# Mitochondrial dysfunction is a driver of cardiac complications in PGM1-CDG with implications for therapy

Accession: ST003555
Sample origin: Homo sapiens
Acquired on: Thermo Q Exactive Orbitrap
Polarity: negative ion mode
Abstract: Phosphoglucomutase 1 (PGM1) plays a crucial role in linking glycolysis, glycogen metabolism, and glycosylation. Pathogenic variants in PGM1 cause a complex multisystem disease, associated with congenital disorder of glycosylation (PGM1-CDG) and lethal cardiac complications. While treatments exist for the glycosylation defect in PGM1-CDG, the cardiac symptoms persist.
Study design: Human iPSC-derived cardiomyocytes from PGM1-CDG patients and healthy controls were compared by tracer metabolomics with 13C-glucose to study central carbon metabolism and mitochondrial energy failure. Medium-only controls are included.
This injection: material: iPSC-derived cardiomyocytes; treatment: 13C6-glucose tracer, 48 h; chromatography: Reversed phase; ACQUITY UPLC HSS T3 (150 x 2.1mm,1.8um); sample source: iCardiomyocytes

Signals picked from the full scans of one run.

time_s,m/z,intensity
556,211.993,2.9e6
556,99.009,9.0e5
556,292.068,8.6e5
556,173.034,5.4e5
556,115.921,1.6e7
556,92.036,1.2e6
556,218.064,7.5e5
556,187.991,6.5e5
556,209.971,6.0e5
556,92.037,5.9e5
557,247.994,3.2e6
557,185.994,2.0e6
557,244.974,6.5e5
557,171.028,1.0e6
557,243.976,9.2e5
558,210.038,7.2e6
558,224.023,1.5e6
559,292.041,4.7e5
560,103.040,1.3e7
560,202.032,1.3e6
560,254.064,5.0e5
560,130.944,7.5e6
560,119.035,7.4e6
560,155.002,6.9e6
560,238.033,9.9e5
561,206.077,6.9e5
562,87.009,1.2e7
562,174.016,1.0e7
562,171.006,2.2e6
563,211.929,9.1e5
563,130.957,8.3e5
563,173.013,4.4e5
564,155.002,8.7e6
564,205.030,5.9e5
564,256.040,5.7e5
564,103.040,1.3e7
565,87.009,1.4e7
565,234.976,1.1e7
565,306.069,6.1e5
566,235.973,6.8e6
566,236.971,4.3e6
566,140.012,2.1e6
566,317.976,1.4e6
566,213.908,1.2e6
566,208.950,1.1e6
566,212.910,7.5e5
566,260.975,6.8e5
566,256.019,4.6e5
566,178.973,5.3e6
566,217.003,1.9e6
566,271.940,7.7e5
567,280.168,7.8e5
568,132.030,7.2e5
568,156.991,1.3e6
568,316.978,9.3e5
569,174.947,7.0e5
569,144.967,4.6e5
569,236.977,4.6e5
569,194.095,1.9e6
569,80.917,8.1e5
570,130.944,9.4e6
570,196.092,5.8e5
572,306.068,5.5e5
572,87.009,1.6e7
572,235.979,7.3e5
573,103.040,1.3e7
575,105.019,5.4e5
576,78.919,5.9e5
577,234.028,1.4e6
577,306.069,4.5e5
579,426.035,7.1e5
580,428.042,4.9e5
581,332.071,2.4e6
581,406.060,1.5e6
581,635.143,4.9e5
581,130.944,9.2e6
581,328.058,8.5e6
581,404.053,2.3e6
581,617.174,1.2e6
581,637.149,6.3e5
581,362.993,5.2e5
581,614.164,4.4e5
582,311.093,1.2e7
582,220.093,1.6e6
582,312.085,1.2e6
582,91.031,1.1e6
582,272.089,9.6e5
582,639.156,5.0e5
583,274.095,6.0e5
583,330.064,5.8e6
583,615.168,1.5e6
583,613.161,1.1e6
583,619.181,6.5e5
583,304.060,5.7e5
584,333.074,9.9e5
584,408.066,7.6e5
584,360.122,7.5e5
584,306.069,6.8e5
584,307.074,5.9e5
584,362.129,5.2e5
